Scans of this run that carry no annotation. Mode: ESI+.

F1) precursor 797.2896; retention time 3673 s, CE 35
mz 291.175 intensity 5
mz 499.246 intensity 7
mz 505.371 intensity 4
mz 523.324 intensity 4
mz 564.139 intensity 5
mz 574.347 intensity 4
mz 575.310 intensity 3
mz 592.263 intensity 23
mz 593.297 intensity 13
mz 649.401 intensity 35
mz 650.317 intensity 16
mz 667.322 intensity 100
mz 668.277 intensity 45
mz 721.277 intensity 7
mz 722.334 intensity 4
mz 778.390 intensity 21
mz 779.458 intensity 10

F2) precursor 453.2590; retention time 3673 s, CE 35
mz 404.245 intensity 21
mz 435.327 intensity 100
mz 436.227 intensity 9

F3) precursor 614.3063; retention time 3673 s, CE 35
mz 257.212 intensity 13
mz 291.160 intensity 4
mz 307.157 intensity 3
mz 307.956 intensity 3
mz 323.055 intensity 4
mz 417.109 intensity 4
mz 435.180 intensity 26
mz 449.321 intensity 6
mz 453.280 intensity 11
mz 454.248 intensity 15
mz 467.341 intensity 48
mz 485.315 intensity 25
mz 521.375 intensity 3
mz 536.994 intensity 4
mz 539.442 intensity 25
mz 549.781 intensity 5
mz 553.098 intensity 4
mz 556.355 intensity 39
mz 564.391 intensity 52
mz 570.395 intensity 6
mz 577.198 intensity 4
mz 578.452 intensity 10
mz 581.555 intensity 16
mz 582.436 intensity 47
mz 595.403 intensity 34
mz 596.395 intensity 100
mz 597.428 intensity 11
mz 602.643 intensity 4

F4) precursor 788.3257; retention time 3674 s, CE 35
mz 235.106 intensity 4
mz 263.160 intensity 6
mz 281.074 intensity 8
mz 413.192 intensity 3
mz 431.316 intensity 24
mz 449.295 intensity 7
mz 463.226 intensity 5
mz 481.169 intensity 4
mz 524.479 intensity 4
mz 577.343 intensity 22
mz 591.337 intensity 22
mz 592.370 intensity 4
mz 609.304 intensity 44
mz 623.435 intensity 23
mz 627.401 intensity 58
mz 641.395 intensity 30
mz 659.260 intensity 100
mz 663.446 intensity 3
mz 681.489 intensity 13
mz 713.453 intensity 60
mz 738.309 intensity 16
mz 755.818 intensity 7
mz 756.451 intensity 96
mz 769.596 intensity 7
mz 770.473 intensity 19

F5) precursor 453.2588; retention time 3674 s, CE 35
mz 404.221 intensity 24
mz 435.312 intensity 100
mz 436.189 intensity 10

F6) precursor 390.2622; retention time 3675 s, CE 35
mz 114.043 intensity 6
mz 206.129 intensity 9
mz 220.195 intensity 27
mz 288.300 intensity 4
mz 312.248 intensity 3
mz 330.346 intensity 4
mz 340.277 intensity 7
mz 344.409 intensity 3
mz 357.173 intensity 3
mz 372.341 intensity 100

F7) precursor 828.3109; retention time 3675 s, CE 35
mz 574.334 intensity 4
mz 592.362 intensity 7
mz 606.421 intensity 4
mz 624.289 intensity 11
mz 649.394 intensity 10
mz 667.298 intensity 27
mz 681.352 intensity 15
mz 699.284 intensity 100
mz 784.721 intensity 4
mz 795.738 intensity 5
mz 796.426 intensity 52
mz 810.482 intensity 7

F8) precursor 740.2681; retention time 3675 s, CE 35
mz 259.220 intensity 3
mz 433.356 intensity 4
mz 435.318 intensity 4
mz 491.424 intensity 4
mz 566.151 intensity 3
mz 593.425 intensity 18
mz 594.389 intensity 100
mz 611.230 intensity 52
mz 612.396 intensity 99
mz 665.265 intensity 12
mz 666.392 intensity 7
mz 722.399 intensity 20
mz 723.415 intensity 31

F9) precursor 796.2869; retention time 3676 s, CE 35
mz 491.348 intensity 8
mz 576.320 intensity 7
mz 577.394 intensity 4
mz 592.402 intensity 5
mz 593.390 intensity 11
mz 594.292 intensity 26
mz 650.390 intensity 9
mz 651.411 intensity 30
mz 667.532 intensity 8
mz 668.536 intensity 31
mz 669.362 intensity 100
mz 723.298 intensity 10
mz 779.362 intensity 6
mz 780.393 intensity 17

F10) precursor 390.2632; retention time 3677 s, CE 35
mz 114.120 intensity 7
mz 206.151 intensity 10
mz 220.164 intensity 26
mz 259.315 intensity 3
mz 288.319 intensity 3
mz 312.356 intensity 4
mz 330.333 intensity 3
mz 340.406 intensity 4
mz 344.379 intensity 3
mz 372.310 intensity 100

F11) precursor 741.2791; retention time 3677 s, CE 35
mz 483.194 intensity 4
mz 491.383 intensity 5
mz 576.361 intensity 3
mz 594.254 intensity 100
mz 611.318 intensity 25
mz 612.385 intensity 84
mz 665.412 intensity 7
mz 666.382 intensity 10
mz 722.730 intensity 8
mz 723.456 intensity 19

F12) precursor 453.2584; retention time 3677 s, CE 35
mz 404.246 intensity 28
mz 405.360 intensity 8
mz 435.337 intensity 100
mz 436.321 intensity 46
mz 437.322 intensity 4

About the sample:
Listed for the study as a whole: Petroselinum crispum, blank sample
Acquired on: LTQ-FT (Thermo Fisher Scientific)
Sample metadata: cultivar: Paramount; tissue: root; organism: Petroselinum crispum; treatment: cultivation shelf grown
Title: LC-MS analysis of parsley
Accession: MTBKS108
